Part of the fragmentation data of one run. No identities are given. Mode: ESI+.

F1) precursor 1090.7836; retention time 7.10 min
'184.0727': 0.11, '185.0765': 0.01, '385.2757': 0.02, '392.2938': 0.01, '762.6024': 0.10, '763.5988': 0.02, '776.5628': 0.07, '862.6290': 0.28, '863.6392': 0.50, '1090.7887': 1.00

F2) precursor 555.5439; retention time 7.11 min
'252.2671': 0.02, '253.2731': 0.05, '254.2757': 0.02, '264.2667': 0.13, '265.2709': 0.30, '266.2726': 0.24, '267.2802': 0.07, '283.2833': 0.03, '284.2880': 0.08, '507.5309': 0.04, '519.5251': 0.07, '535.5288': 0.09, '537.5321': 1.00, '555.5462': 0.18

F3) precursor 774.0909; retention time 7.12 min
'184.0713': 0.05, '264.2719': 0.04, '265.2655': 0.03, '266.2710': 0.03, '279.1543': 0.02, '519.5156': 0.03, '535.5290': 0.04, '537.5347': 0.25, '574.5153': 1.00, '610.5868': 0.32, '639.5906': 0.03, '639.6311': 0.08, '762.6007': 0.05, '763.6002': 0.04

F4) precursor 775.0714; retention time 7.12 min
'184.0732': 0.11, '264.2695': 0.03, '266.2762': 0.03, '385.2735': 0.03, '537.5308': 0.17, '555.5493': 0.02, '574.5107': 1.00, '610.5847': 0.26, '622.2973': 0.02, '639.6087': 0.07, '639.6554': 0.04, '725.5289': 0.03, '762.5951': 0.07, '763.6060': 0.06

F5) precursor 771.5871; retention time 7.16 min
'184.0728': 0.02, '341.3046': 0.02, '563.5433': 0.02, '628.5457': 0.01, '629.5516': 1.00, '630.5548': 0.92, '704.5614': 0.03, '771.5761': 0.81

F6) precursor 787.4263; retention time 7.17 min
'184.0734': 0.50, '185.0769': 0.10, '186.0780': 0.03, '628.5434': 0.01, '629.5527': 0.30, '630.5540': 1.00, '762.5950': 0.02, '763.6038': 0.02, '769.6542': 0.01, '770.5740': 0.20, '771.5756': 0.77, '784.5790': 0.02, '785.5867': 0.04

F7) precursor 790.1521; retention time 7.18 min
'86.0975': 0.01, '125.0001': 0.03, '184.0734': 1.00, '185.0761': 0.23, '186.0780': 0.05, '787.1055': 0.02, '787.6567': 0.06, '788.1033': 0.03, '788.6180': 0.03

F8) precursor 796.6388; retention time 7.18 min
'125.0001': 0.01, '184.0738': 0.43, '185.0758': 0.08, '186.0796': 0.02, '653.5572': 0.01, '654.5573': 0.02, '655.5631': 0.28, '788.6201': 0.07, '789.6237': 0.61, '790.6267': 1.00

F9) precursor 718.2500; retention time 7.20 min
'184.0725': 0.05, '223.0524': 0.05, '279.1157': 0.16, '313.2737': 0.13, '335.1795': 0.06, '343.0881': 0.03, '493.1904': 0.04, '549.2581': 0.04, '577.5219': 0.04, '579.5310': 0.97, '605.3101': 1.00, '615.5078': 0.05, '632.5153': 0.09, '694.5347': 0.11

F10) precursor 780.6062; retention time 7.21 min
'294.3163': 0.02, '307.3003': 0.02, '354.2786': 0.02, '387.2890': 0.29, '388.2922': 0.11, '389.2952': 0.09, '392.2923': 0.09, '393.2941': 0.05, '394.2974': 0.03, '637.5549': 0.99, '638.5584': 0.10, '639.5621': 1.00, '778.0974': 0.02, '778.5757': 0.30

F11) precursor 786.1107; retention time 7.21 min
'184.0727': 0.37, '185.0751': 0.03, '387.2892': 0.06, '388.2922': 0.10, '389.2929': 0.09, '392.2976': 0.02, '393.2953': 0.03, '394.2976': 0.02, '637.5514': 0.18, '638.5587': 0.08, '639.5643': 0.83, '778.5691': 0.05, '780.5825': 1.00

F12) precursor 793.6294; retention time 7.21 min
'184.0729': 0.53, '185.0756': 0.07, '186.0771': 0.05, '388.2928': 0.04, '637.5554': 0.12, '638.5568': 0.07, '639.5620': 0.62, '651.5232': 0.04, '652.5371': 0.94, '778.5786': 0.04, '780.5822': 0.91, '785.6505': 0.41, '786.5853': 0.09, '786.6543': 1.00

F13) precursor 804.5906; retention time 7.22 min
'184.0706': 0.06, '580.5339': 0.15, '639.5647': 0.16, '651.5347': 0.08, '652.5339': 0.70, '653.5449': 1.00, '663.5687': 0.10, '780.5822': 0.23, '785.6492': 0.08, '786.6527': 0.30, '793.5522': 0.66, '793.6248': 0.38, '794.5667': 1.00, '804.5808': 0.59

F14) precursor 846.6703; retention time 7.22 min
'184.0732': 0.14, '788.6140': 1.00, '838.6343': 0.30, '846.6689': 0.25

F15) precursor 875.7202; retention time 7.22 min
'184.0730': 0.16, '788.6163': 1.00, '838.6312': 0.05, '846.6698': 0.10

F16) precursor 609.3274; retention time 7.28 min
'143.0146': 0.41, '161.0250': 0.08, '280.1253': 0.04, '314.2835': 0.06, '329.2129': 0.50, '413.2646': 0.51, '413.2955': 0.05, '515.4110': 1.00, '532.4333': 0.23, '532.4672': 0.09, '553.2728': 0.05, '574.4977': 0.07, '592.5038': 0.05, '609.3228': 0.80

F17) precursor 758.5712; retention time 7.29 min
'184.0728': 0.13, '337.2733': 0.23, '385.2754': 0.08, '392.2912': 0.13, '413.3062': 0.14, '578.5812': 0.09, '587.5404': 0.10, '609.3266': 0.05, '627.5341': 0.06, '728.5615': 0.83, '740.6314': 0.30, '741.5474': 0.06, '742.5395': 0.60, '758.5755': 1.00

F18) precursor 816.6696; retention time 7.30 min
'184.0730': 0.82, '185.0761': 0.12, '186.0768': 0.05, '814.0328': 0.03, '814.6358': 1.00

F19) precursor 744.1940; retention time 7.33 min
'184.0731': 0.03, '252.2689': 0.11, '264.2688': 1.00, '282.2795': 0.15, '284.2950': 0.02, '518.5259': 0.02, '530.5313': 0.06, '548.5413': 0.40, '566.5473': 0.03

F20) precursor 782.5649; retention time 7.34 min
'184.0726': 0.07, '341.3053': 0.06, '576.5707': 0.10, '605.5496': 0.07, '613.5515': 0.24, '615.5637': 0.09, '629.5486': 0.76, '640.5693': 0.05, '641.5765': 0.43, '723.5029': 0.05, '738.6240': 0.29, '754.5718': 0.31, '756.5662': 0.43, '770.5671': 1.00

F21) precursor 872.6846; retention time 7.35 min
'164.0078': 0.01, '184.0723': 0.14, '633.5742': 0.02, '655.5686': 0.05, '677.5515': 0.08, '760.5892': 0.11, '775.5327': 0.05, '796.5695': 0.01, '805.6828': 1.00, '814.6329': 0.31, '818.5723': 0.59, '872.6833': 0.11

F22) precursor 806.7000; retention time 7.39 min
'184.0731': 0.47, '185.0762': 0.04, '393.2964': 0.02, '413.3046': 0.02, '414.3099': 0.03, '415.3130': 0.02, '639.5621': 0.09, '665.5723': 0.05, '748.5966': 0.02, '748.6256': 0.05, '776.5885': 0.14, '780.5804': 0.14, '802.5472': 0.02, '802.6334': 1.00

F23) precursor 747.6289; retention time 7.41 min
'184.0731': 0.20, '185.0764': 0.03, '601.5150': 0.01, '605.5498': 0.07, '606.5547': 1.00, '663.4974': 0.56, '699.4978': 0.04, '699.5653': 0.32

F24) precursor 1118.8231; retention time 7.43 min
'184.0717': 0.05, '829.6133': 0.09, '953.5942': 0.13, '990.6973': 0.35, '1012.6804': 0.86, '1118.8165': 1.00

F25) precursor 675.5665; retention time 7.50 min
'59.0629': 0.34, '262.2521': 0.02, '574.5531': 0.05, '639.4974': 1.00, '650.5257': 0.01, '650.6188': 0.85, '675.5671': 0.62

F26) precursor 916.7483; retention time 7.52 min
'132.1380': 0.04, '184.0734': 0.04, '309.2797': 0.03, '565.5568': 0.02, '611.5408': 0.02, '629.5459': 0.02, '653.5460': 0.15, '704.5532': 0.03, '711.5353': 0.10, '735.5305': 0.13, '748.5211': 0.06, '748.6210': 0.84, '770.6017': 0.49, '794.5990': 1.00

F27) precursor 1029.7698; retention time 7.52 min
'184.0741': 0.06, '309.2788': 0.10, '413.2662': 0.04, '639.4952': 0.63, '653.5407': 0.18, '711.5349': 0.09, '735.5283': 0.14, '748.5311': 0.05, '748.6205': 0.75, '770.6039': 0.49, '794.5898': 1.00, '916.6749': 0.15, '916.7342': 0.49, '1029.7773': 0.04

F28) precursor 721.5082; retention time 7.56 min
'59.0631': 0.08, '327.0786': 0.01, '383.1417': 0.01, '439.2048': 0.05, '495.2669': 0.14, '551.3287': 0.13, '580.5363': 0.01, '607.3920': 0.12, '663.4541': 0.13, '719.2044': 0.02, '721.5050': 1.00

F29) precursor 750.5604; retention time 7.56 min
'88.1131': 0.10, '721.5071': 0.39, '748.1704': 0.01, '750.5569': 1.00

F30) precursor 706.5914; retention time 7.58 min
'313.2730': 0.03, '314.2772': 0.04, '315.2817': 0.02, '383.1383': 0.03, '393.2949': 0.02, '394.2950': 0.02, '439.2018': 0.10, '495.2629': 0.32, '551.3256': 0.26, '565.5534': 1.00, '607.3888': 0.24, '663.4510': 0.37, '701.4011': 0.14, '701.5801': 0.06

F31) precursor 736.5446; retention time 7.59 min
'74.0973': 0.05, '184.0722': 0.05, '313.2744': 0.02, '314.2747': 0.03, '439.2063': 0.04, '495.2663': 0.13, '551.3278': 0.11, '565.5544': 1.00, '607.3947': 0.09, '663.4553': 0.18, '701.4069': 0.04, '701.5925': 0.02, '706.5739': 0.78, '736.5498': 0.61

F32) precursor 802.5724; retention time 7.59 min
'164.0074': 0.01, '184.0730': 0.32, '491.2527': 0.01, '639.5687': 0.01, '640.6271': 0.01, '661.5513': 0.03, '759.5309': 0.10, '769.6529': 0.02, '769.6899': 0.01, '787.6697': 0.65, '802.5739': 1.00

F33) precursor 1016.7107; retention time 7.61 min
'184.0725': 0.12, '655.5682': 0.02, '782.5891': 0.01, '786.6013': 0.01, '788.6171': 0.11, '813.6851': 0.17, '840.5722': 0.01, '840.6492': 0.06, '844.5346': 0.01, '844.5801': 0.01, '844.6802': 0.20, '1016.7164': 1.00

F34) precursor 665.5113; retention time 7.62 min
'266.2852': 0.07, '284.2953': 0.22, '384.1432': 0.06, '440.2007': 0.07, '495.2721': 0.08, '496.2697': 0.26, '497.2727': 0.35, '550.5577': 0.52, '552.3368': 0.17, '553.3333': 0.49, '568.5684': 0.68, '608.3878': 0.14, '609.3929': 1.00, '648.5342': 0.07

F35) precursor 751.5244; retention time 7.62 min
'88.1131': 0.12, '89.1163': 0.02, '265.2501': 0.01, '294.3150': 0.03, '307.2974': 0.04, '339.2897': 0.70, '367.3221': 0.03, '392.2927': 0.30, '462.2960': 0.03, '589.5558': 0.19, '609.3969': 0.02, '665.4861': 0.09, '712.5717': 0.01, '730.5759': 1.00

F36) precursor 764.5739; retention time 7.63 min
'102.1284': 0.08, '184.0719': 0.05, '339.2875': 0.21, '392.2914': 0.10, '579.5351': 0.08, '589.5579': 0.08, '607.3932': 0.02, '623.5010': 0.07, '663.4493': 0.03, '665.4802': 0.05, '712.5656': 0.02, '730.5717': 0.55, '751.5619': 1.00, '764.5826': 0.74

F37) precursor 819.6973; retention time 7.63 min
'184.0727': 0.16, '185.0755': 0.01, '219.1741': 0.01, '626.5847': 0.20, '750.5763': 0.33, '761.5916': 0.04, '790.6352': 0.44, '809.5764': 0.01, '809.6528': 1.00

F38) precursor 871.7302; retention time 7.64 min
'184.0731': 0.21, '626.5809': 0.02, '651.5363': 0.27, '681.5893': 0.02, '750.5755': 0.03, '790.6309': 1.00, '792.5524': 0.16, '809.6528': 0.12, '813.6851': 0.16, '819.6754': 0.21, '848.5541': 0.03, '848.6545': 0.35, '866.6623': 0.88, '871.7426': 0.03

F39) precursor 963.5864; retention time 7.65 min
'184.0726': 0.16, '651.5296': 0.20, '685.4350': 0.55, '790.6297': 1.00, '792.5542': 0.17, '809.6465': 0.15, '813.6890': 0.37, '815.5403': 0.06, '819.6731': 0.19, '848.6469': 0.30, '848.7020': 0.06, '866.6649': 0.82, '871.6098': 0.17, '963.5860': 0.36

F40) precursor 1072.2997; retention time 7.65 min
'184.0730': 0.06, '301.1418': 0.06, '651.5338': 0.19, '685.4355': 1.00, '790.6313': 0.66, '792.5593': 0.07, '813.6879': 0.26, '819.6880': 0.12, '848.6205': 0.11, '848.6829': 0.14, '866.6652': 0.64, '963.5907': 0.52, '963.7222': 0.70, '1072.3121': 0.31

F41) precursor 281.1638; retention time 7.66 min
'57.0735': 0.02, '121.0276': 0.05, '122.0291': 0.04, '123.0342': 0.03, '127.0866': 0.01, '149.0238': 0.57, '150.0269': 0.86, '151.0289': 1.00, '159.0177': 0.02, '195.0145': 0.01, '205.0838': 0.03, '206.0874': 0.05, '207.0945': 0.15, '261.1378': 0.03

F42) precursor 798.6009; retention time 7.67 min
'358.3126': 0.01, '390.3131': 0.01, '391.2877': 0.04, '565.5732': 0.02, '641.5897': 1.00, '657.5847': 0.13, '723.4893': 0.01, '782.6064': 0.93, '798.6062': 0.19

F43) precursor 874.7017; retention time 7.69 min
'184.0728': 0.14, '652.6041': 0.06, '753.5408': 0.02, '776.5908': 0.12, '812.6138': 0.14, '816.6495': 1.00, '835.5633': 0.02, '835.6612': 0.71, '874.7020': 0.30

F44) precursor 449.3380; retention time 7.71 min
'59.0627': 1.00, '130.1587': 0.12, '449.3372': 0.17

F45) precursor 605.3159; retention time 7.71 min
'151.0954': 0.19, '223.0524': 0.05, '241.0579': 0.02, '271.2029': 0.05, '279.1153': 0.14, '297.1225': 0.03, '335.1768': 0.10, '449.3402': 0.32, '449.4704': 0.03, '515.4011': 0.02, '532.4755': 0.02, '532.5270': 0.23, '549.2523': 0.03, '605.3109': 1.00

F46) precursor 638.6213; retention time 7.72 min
'271.2433': 0.07, '289.2520': 0.20, '313.2736': 0.90, '314.2762': 0.07, '315.2800': 0.04, '363.2894': 0.83, '364.2889': 0.07, '601.5175': 0.83, '603.5242': 0.12, '605.3185': 0.34, '605.4793': 0.05, '619.5285': 0.49, '621.5377': 0.09, '636.5560': 1.00

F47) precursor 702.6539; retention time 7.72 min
'59.0630': 0.06, '313.2701': 0.02, '363.2877': 0.02, '407.2606': 0.02, '579.5326': 0.73, '601.5127': 0.04, '605.3188': 0.01, '619.5201': 0.02, '636.5490': 0.05, '638.5646': 0.02, '638.6125': 0.03, '641.5121': 1.00, '694.5463': 0.15, '694.6512': 0.01

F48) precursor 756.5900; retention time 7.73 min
'365.3050': 0.24, '392.2889': 0.13, '573.4797': 0.02, '579.5316': 0.25, '580.5385': 0.07, '615.5680': 0.07, '636.5578': 0.02, '641.5128': 0.37, '694.5370': 0.06, '697.4769': 0.02, '702.5878': 0.07, '702.6522': 0.03, '721.5052': 1.00, '756.5822': 0.81

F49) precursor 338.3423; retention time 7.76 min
'59.0628': 0.13, '60.0650': 0.02, '60.0829': 0.02, '101.0596': 0.01, '149.0231': 0.17, '301.1410': 1.00, '338.3398': 0.03

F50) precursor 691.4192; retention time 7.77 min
'264.2690': 0.17, '282.2781': 0.06, '301.1396': 0.28, '341.3030': 0.28, '359.2554': 0.06, '413.2653': 1.00, '534.5250': 0.14, '552.5332': 0.15, '579.5295': 0.11, '625.5178': 0.09, '643.5319': 0.10, '660.5556': 0.24, '677.5899': 0.11, '691.4176': 0.22

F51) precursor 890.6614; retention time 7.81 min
'184.0718': 0.16, '185.0748': 0.01, '313.2715': 0.02, '551.5016': 0.04, '586.5283': 0.02, '591.4931': 0.22, '633.5806': 1.00, '648.5059': 0.02, '651.5352': 0.58, '734.5740': 0.09, '774.6024': 0.64, '792.5539': 0.52, '792.6452': 0.17, '890.6658': 0.75

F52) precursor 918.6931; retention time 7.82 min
'184.0722': 0.26, '551.4997': 0.02, '591.4987': 0.10, '631.5399': 0.01, '633.5803': 0.46, '651.5328': 0.26, '734.5441': 0.01, '734.5790': 0.03, '774.5978': 0.32, '792.5549': 0.20, '792.6301': 0.05, '792.6752': 0.03, '890.6616': 0.64, '918.6963': 1.00

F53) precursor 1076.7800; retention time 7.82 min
'184.0725': 0.04, '857.6470': 0.11, '981.6391': 0.13, '1015.4634': 0.01, '1018.7253': 1.00, '1040.7136': 0.41, '1076.7806': 0.46

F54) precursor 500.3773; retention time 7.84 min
'59.0657': 0.03, '175.1303': 0.25, '231.1553': 0.23, '233.1805': 0.23, '395.2574': 0.94, '395.3135': 0.08, '412.2905': 1.00, '483.3238': 0.17, '483.3595': 0.08

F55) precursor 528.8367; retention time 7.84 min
'124.9989': 0.02, '133.1019': 0.02, '163.0156': 0.03, '175.1331': 0.02, '233.1787': 0.02, '367.1951': 1.00, '368.1962': 0.03, '385.2064': 0.01, '395.2643': 0.05, '412.2927': 0.05, '483.3396': 0.02, '483.3642': 0.03, '500.3849': 0.06, '507.3486': 0.23

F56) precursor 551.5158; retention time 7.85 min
'57.0730': 0.03, '239.2360': 0.14, '367.1953': 1.00, '412.2879': 0.04, '500.3796': 0.03, '507.3509': 0.30, '549.7577': 0.04

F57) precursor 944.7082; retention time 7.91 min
'184.0732': 0.15, '777.5616': 0.01, '833.7136': 0.47, '944.7133': 1.00

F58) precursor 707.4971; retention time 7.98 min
'496.2654': 0.12, '552.3287': 0.12, '608.3940': 0.18, '616.5618': 0.31, '617.5155': 1.00, '649.5176': 0.44, '653.5554': 0.07, '653.6428': 0.42, '664.4593': 0.69, '678.4810': 0.11, '678.6500': 0.27, '681.4891': 0.11, '681.6852': 0.21, '707.5037': 0.67

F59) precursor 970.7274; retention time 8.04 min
'184.0732': 0.13, '361.2742': 0.10, '389.3043': 0.07, '392.2931': 0.09, '417.3374': 0.08, '420.3243': 0.03, '611.5427': 0.05, '667.6000': 0.06, '750.5519': 0.03, '752.5585': 0.28, '776.5619': 0.03, '776.6518': 0.12, '808.6219': 0.79, '970.7274': 1.00

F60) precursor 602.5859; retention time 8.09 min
'250.2498': 0.02, '256.2662': 0.11, '262.2531': 0.26, '280.2638': 0.03, '283.2638': 0.03, '284.2951': 0.04, '297.2807': 0.01, '311.2964': 0.10, '540.4244': 0.01, '540.4457': 0.01, '540.5327': 1.00, '567.5281': 0.03, '584.5737': 0.02, '602.5825': 0.51

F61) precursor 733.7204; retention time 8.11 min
'88.1123': 0.04, '184.0747': 0.03, '313.2758': 0.02, '314.2751': 0.01, '563.5375': 0.01, '592.5815': 0.01, '628.6019': 0.05, '642.5788': 0.04, '646.6247': 0.01, '668.5253': 0.36, '668.5936': 0.70, '704.5779': 0.11, '704.6656': 1.00, '733.7183': 0.14

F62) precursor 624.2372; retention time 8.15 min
'149.0590': 0.12, '163.1124': 0.04, '167.0683': 0.07, '205.1198': 0.03, '219.1722': 0.03, '225.0425': 0.03, '239.0952': 0.09, '295.1014': 0.04, '369.1217': 0.04, '419.3525': 0.76, '475.4135': 1.00, '531.4744': 0.08, '548.5043': 0.70, '624.2380': 0.16

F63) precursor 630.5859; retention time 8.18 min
'251.0457': 0.29, '339.2920': 0.29, '353.3059': 0.30, '354.2526': 0.77, '380.2863': 0.55, '412.3428': 0.32, '589.4880': 0.53, '589.5178': 0.66, '589.5513': 0.51, '591.5273': 1.00, '609.4800': 0.25, '626.5266': 0.35, '626.5607': 0.45, '626.6042': 0.67

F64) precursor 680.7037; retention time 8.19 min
'88.1122': 0.04, '282.2770': 0.05, '300.2878': 0.05, '495.2626': 0.15, '551.3238': 0.16, '589.5358': 0.05, '591.5353': 0.07, '604.6058': 0.04, '607.3912': 0.26, '622.6198': 0.29, '630.5735': 0.49, '640.6224': 0.77, '663.4470': 1.00, '680.7054': 0.20

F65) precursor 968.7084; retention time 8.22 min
'184.0731': 0.13, '785.6415': 0.01, '909.6304': 0.02, '946.7288': 1.00, '968.7114': 0.30

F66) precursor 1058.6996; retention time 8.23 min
'184.0727': 0.07, '1046.7589': 1.00, '1047.7627': 0.14, '1048.7642': 0.08, '1058.7030': 0.02

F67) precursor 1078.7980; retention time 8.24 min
'184.0725': 0.02, '863.6895': 0.02, '885.6760': 0.29, '1009.6699': 0.35, '1020.7408': 0.41, '1068.7426': 1.00, '1069.7491': 0.03, '1078.7949': 0.12

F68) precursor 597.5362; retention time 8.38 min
'240.2668': 0.03, '241.2722': 0.02, '313.2754': 0.21, '314.2776': 0.01, '319.1142': 0.01, '327.2906': 0.03, '339.2911': 0.17, '340.2945': 0.23, '341.3062': 0.19, '562.5637': 0.01, '579.5371': 1.00, '580.5743': 0.05

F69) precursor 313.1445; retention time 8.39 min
'57.0719': 0.05, '65.0433': 0.01, '91.0552': 0.78, '125.0725': 0.04, '149.0236': 1.00, '205.0809': 0.15, '205.0908': 0.17

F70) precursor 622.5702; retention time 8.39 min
'252.2689': 0.04, '264.2690': 0.39, '282.2794': 0.06, '292.2997': 0.03, '313.2713': 0.01, '340.3580': 0.01, '341.3058': 0.01, '574.5930': 0.03, '579.5376': 0.12, '586.5938': 0.10, '604.6034': 1.00, '614.5737': 0.01, '619.5298': 0.15

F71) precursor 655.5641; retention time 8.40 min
'252.2665': 0.09, '264.2690': 0.79, '282.2791': 0.12, '292.3003': 0.05, '310.3133': 0.01, '311.2386': 0.02, '340.3564': 0.02, '574.6004': 0.03, '579.5386': 0.03, '586.5945': 0.12, '604.6042': 1.00, '619.5240': 0.03, '622.6081': 0.19, '655.5661': 0.15

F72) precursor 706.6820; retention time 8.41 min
'59.0628': 0.15, '264.2670': 0.01, '341.3054': 0.01, '604.6041': 0.01, '630.6217': 0.03, '648.6279': 0.01, '670.6117': 0.62, '673.5767': 0.01, '690.6136': 0.02, '706.6827': 1.00

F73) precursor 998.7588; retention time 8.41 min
'184.0724': 0.08, '630.6152': 0.02, '670.6113': 0.16, '706.6821': 0.40, '998.7590': 1.00

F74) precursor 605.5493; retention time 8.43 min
'252.2678': 0.08, '264.2686': 1.00, '265.2704': 0.17, '271.2071': 0.01, '279.1145': 0.03, '282.2786': 0.15, '283.2794': 0.02, '292.3006': 0.04, '335.1768': 0.02, '340.3576': 0.03, '574.5919': 0.03, '575.6009': 0.02, '586.5916': 0.13, '587.5981': 0.06

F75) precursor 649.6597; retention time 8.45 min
'252.2680': 0.06, '253.2701': 0.01, '264.2686': 0.69, '265.2719': 0.18, '282.2792': 0.10, '283.2828': 0.02, '600.6071': 0.02, '601.6141': 0.02, '612.6104': 0.11, '613.6124': 0.10, '630.6190': 0.93, '631.6214': 1.00, '644.5920': 0.08, '645.5740': 0.18

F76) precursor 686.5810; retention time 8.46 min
'279.1573': 0.10, '391.2840': 0.23, '495.2674': 0.19, '551.3278': 0.18, '607.3935': 0.23, '630.6214': 0.24, '631.6207': 0.55, '649.6392': 0.10, '654.6332': 0.10, '660.5782': 0.09, '663.4514': 0.58, '680.5690': 0.09, '680.6664': 1.00, '686.5883': 0.46

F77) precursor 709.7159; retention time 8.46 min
'88.1132': 0.13, '279.1587': 0.12, '391.2842': 0.29, '495.2666': 0.18, '551.3273': 0.13, '607.3947': 0.24, '630.6180': 0.19, '631.6239': 0.55, '654.6340': 0.15, '660.5696': 0.13, '663.4519': 0.74, '680.5876': 0.16, '680.6665': 1.00, '686.5866': 0.87

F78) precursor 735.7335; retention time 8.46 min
'88.1127': 0.31, '184.0726': 0.49, '391.2839': 0.29, '495.2601': 0.19, '630.6161': 0.33, '631.6208': 0.48, '654.6296': 0.19, '660.5561': 0.17, '661.5645': 0.19, '663.4500': 0.73, '680.6667': 1.00, '686.5872': 0.70, '709.7096': 0.54, '735.7244': 0.83

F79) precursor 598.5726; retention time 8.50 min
'264.2702': 0.03, '301.1411': 1.00, '478.3854': 0.03, '516.5157': 0.03, '534.5259': 0.16, '563.5447': 0.02, '579.2929': 0.11, '579.3781': 0.01, '579.5393': 0.24

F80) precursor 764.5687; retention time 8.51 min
'102.1277': 0.03, '184.0735': 0.09, '282.2788': 0.08, '301.1413': 0.31, '385.2757': 0.06, '534.5325': 0.11, '579.2988': 0.07, '579.5305': 1.00, '605.5489': 0.07, '623.5039': 0.29, '720.4664': 0.03, '720.5580': 0.30, '720.6365': 0.07, '720.7090': 0.04

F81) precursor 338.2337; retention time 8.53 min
'59.0629': 1.00, '60.0656': 0.15, '60.0831': 0.17, '88.1144': 0.02, '101.0581': 0.04, '131.0836': 0.01, '149.0205': 0.03, '240.2296': 0.01, '279.1517': 0.01, '280.1833': 0.01, '293.1925': 0.02, '321.1859': 0.03, '321.2067': 0.02, '321.3104': 0.02

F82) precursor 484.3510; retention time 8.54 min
'59.0611': 0.01, '101.0580': 0.02, '217.1421': 0.02, '219.0618': 0.01, '241.1135': 0.02, '279.0927': 0.12, '279.1505': 0.01, '338.3432': 0.04, '366.1649': 0.02, '366.2143': 0.03, '366.2627': 1.00, '366.3760': 0.03, '467.3108': 0.06, '467.3419': 0.02

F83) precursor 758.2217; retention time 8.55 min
'167.0543': 0.01, '225.0425': 0.01, '239.0943': 0.03, '281.0487': 0.02, '299.0606': 0.15, '344.9774': 0.01, '355.0692': 0.05, '359.0263': 0.07, '366.2612': 0.03, '415.0353': 0.05, '429.0870': 0.08, '484.3487': 0.01, '503.1069': 0.13, '758.2216': 1.00

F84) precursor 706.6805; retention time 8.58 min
'59.0618': 0.13, '184.0827': 0.03, '189.0148': 0.02, '262.2611': 0.01, '301.1415': 0.56, '337.2130': 0.03, '396.2566': 0.02, '413.2655': 1.00, '473.2824': 0.07, '565.5426': 0.01, '689.6699': 0.01, '706.6781': 0.35

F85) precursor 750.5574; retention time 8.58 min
'88.1133': 0.09, '184.0725': 0.03, '301.1411': 0.53, '337.2071': 0.05, '361.2727': 0.03, '413.2669': 1.00, '473.2454': 0.03, '473.2698': 0.04, '473.3849': 0.03, '706.5105': 0.02, '706.5288': 0.05, '706.5956': 0.04, '706.6773': 0.56, '750.5615': 0.64

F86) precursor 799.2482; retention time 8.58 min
'301.1427': 0.49, '337.2101': 0.08, '413.2661': 1.00, '609.5042': 0.04, '609.5536': 0.05, '630.6140': 0.04, '706.5294': 0.07, '706.5587': 0.04, '706.6800': 0.67, '706.7167': 0.19, '750.4939': 0.05, '750.5574': 0.74, '750.6205': 0.04, '750.7184': 0.05

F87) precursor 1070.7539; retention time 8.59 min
'184.0732': 0.02, '865.7072': 0.01, '887.6880': 0.12, '1011.6821': 0.21, '1012.6815': 0.01, '1048.7767': 0.39, '1067.3363': 0.02, '1070.7554': 1.00

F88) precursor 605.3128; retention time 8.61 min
'215.1454': 0.04, '223.0530': 0.04, '271.2082': 0.05, '279.1185': 0.08, '283.2696': 0.05, '284.2935': 0.07, '311.2941': 0.07, '312.3282': 0.03, '335.1742': 0.07, '551.5339': 0.03, '568.3517': 0.05, '568.4329': 0.03, '568.5676': 1.00, '605.3126': 0.52

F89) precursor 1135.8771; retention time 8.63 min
'184.0723': 0.04, '651.5381': 0.01, '836.5454': 0.02, '836.5922': 0.01, '911.6519': 0.01, '948.7423': 0.40, '970.7187': 0.17, '1048.7748': 1.00, '1050.7805': 0.02, '1076.7981': 0.02, '1077.8024': 0.22

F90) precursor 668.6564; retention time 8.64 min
'282.2763': 0.05, '300.2856': 0.04, '327.0542': 0.05, '383.3155': 0.23, '411.3495': 0.22, '439.3787': 1.00, '467.4016': 0.17, '467.4260': 0.05, '495.4373': 0.28, '621.5638': 0.05, '650.6357': 0.22, '656.5079': 0.04, '656.5842': 0.91, '668.6497': 0.75

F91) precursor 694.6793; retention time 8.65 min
'59.0627': 0.04, '282.2838': 0.03, '368.3864': 0.02, '383.3129': 0.07, '407.2585': 0.02, '411.3490': 0.07, '439.3775': 0.32, '467.4108': 0.03, '495.4416': 0.07, '579.5334': 1.00, '650.6458': 0.18, '656.5784': 0.29, '668.6454': 0.54, '694.6870': 0.11

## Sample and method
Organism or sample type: Mus musculus
Material: retinal tissue
Time: 1 year old
Genotype: Abca1/Abcg1 double knockout, cone specific
Project: Metabolomics Workbench ST000682 - GNPS - Retinal tissue knockout to study efflux of cholesterol (AGCA1/G1 double KO - TY and LysM cre) - part II
